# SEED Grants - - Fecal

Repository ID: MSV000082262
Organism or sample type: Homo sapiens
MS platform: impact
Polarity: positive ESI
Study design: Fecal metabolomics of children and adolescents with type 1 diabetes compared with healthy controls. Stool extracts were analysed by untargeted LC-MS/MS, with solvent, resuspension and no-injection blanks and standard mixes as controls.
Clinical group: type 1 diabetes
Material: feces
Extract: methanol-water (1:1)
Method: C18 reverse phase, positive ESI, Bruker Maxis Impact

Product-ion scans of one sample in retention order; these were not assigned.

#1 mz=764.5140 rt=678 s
Large (above 15% of base peak)	764.5138
Small (below 15%)	216.9184 226.9487 409.2589 438.2826 667.7741 681.6107 716.1493 737.4855 745.4903 745.8251 746.1610 746.4967 748.4827 751.7348 760.4984 760.8350 761.1730 761.5046 761.8507 761.9919 762.1894 762.4952 762.7368 762.8474 762.9875

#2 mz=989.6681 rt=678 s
Large (above 15% of base peak)	989.6689
Small (below 15%)	117.0894 157.1227 158.9633 175.1332 226.9483 362.9207 379.9070 430.9045 447.8962 563.3660 679.4520 737.4881 987.2905 987.6843

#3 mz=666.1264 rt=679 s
Large (above 15% of base peak)	117.0896 226.9477 313.1953 389.2460 409.2625 438.2808 438.7853 447.2852 467.3020 496.3217 496.8212 505.3271 525.3400 554.3635 563.3660 621.4025 663.4488 664.4541

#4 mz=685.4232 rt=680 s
Large (above 15% of base peak)	667.4435 667.7794 668.1141 682.1205 682.4530 682.7874 685.4226
Small (below 15%)	226.9474 668.4495 681.9387 682.1897 682.6906 683.1207 683.4536

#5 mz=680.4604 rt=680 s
Large (above 15% of base peak)	337.1000 365.1302 389.2447 447.2868 505.3224 563.3667 621.4050 677.1077 677.4512 680.4540
Small (below 15%)	117.0905 157.1215 175.1314 226.9494 233.1725 313.1944 331.2061 338.1020 366.1355 380.2390 409.2636 438.2840 467.3008 467.8022 496.3196 503.3084 506.3257 622.4114

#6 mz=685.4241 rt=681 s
Large (above 15% of base peak)	667.4447 667.7778 668.1119 682.1221 682.4543 685.4240
Small (below 15%)	668.4488 681.9468 682.1910 682.6951 682.7885 682.9420 683.1267 683.4559

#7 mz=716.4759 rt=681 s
Large (above 15% of base peak)	667.4443 667.7798 668.1138 716.4769
Small (below 15%)	90.9756 129.9858 135.0015 158.9594 226.9505 243.9406 270.9766 317.2055 467.8093 667.6821 668.4486 668.7812 669.1214 713.1426 713.4712 713.5791 714.4888 714.5797 714.8173 714.9604

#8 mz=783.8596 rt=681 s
Large (above 15% of base peak)	764.1750 764.5149 780.1865 780.5137 783.8622
Small (below 15%)	158.9628 226.9485 265.9625 380.2372 667.4573 667.7833 760.5032 760.8483 764.7501 764.8482 765.0137 765.1794 765.5125 779.8486 780.8500 780.9158 781.1902 781.2570 781.5107 781.8348 782.2490

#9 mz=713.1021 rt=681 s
Large (above 15% of base peak)	667.4439 667.7783 668.1142 668.4484 709.9810 710.7984 711.1356 711.4649
Small (below 15%)	216.9249 226.9494 265.9627 668.7834 686.7901 687.1201 687.4612 687.7952 692.9507 693.1994 694.9574 695.2218 709.4661 709.7227 710.0663 710.2286 710.4753 710.7355 710.9840 711.3968

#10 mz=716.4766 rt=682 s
Large (above 15% of base peak)	667.4477 667.7794 668.1141 716.4772
Small (below 15%)	158.9631 226.9486 243.9382 668.4487 668.7800 669.1052 682.1955 704.4561 712.8164 712.9578 713.1542 713.4753 713.5682 713.7322 713.8295 714.4781 714.9652

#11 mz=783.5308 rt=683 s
Large (above 15% of base peak)	779.8494 780.1844 780.5199 783.5291
Small (below 15%)	226.9498 380.2407 467.3006 667.4449 762.9854 764.1797 764.5141 764.8533 765.1802 765.2551 765.5139 779.4371 779.5192 780.0186 780.3287 780.6478 780.7736 780.8532 781.1880 781.5093 781.7673 781.8288

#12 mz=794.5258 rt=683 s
Large (above 15% of base peak)	794.5262
Small (below 15%)	117.0898 216.9189 226.9475 265.9580 438.2827 447.2910 525.8412 667.4453 737.4999 740.7330 764.8514 775.5072 779.2579 779.5171 790.7601 791.0219 791.1808 791.5026 792.0220 792.2013 792.2787 792.5326 792.8641 793.0024
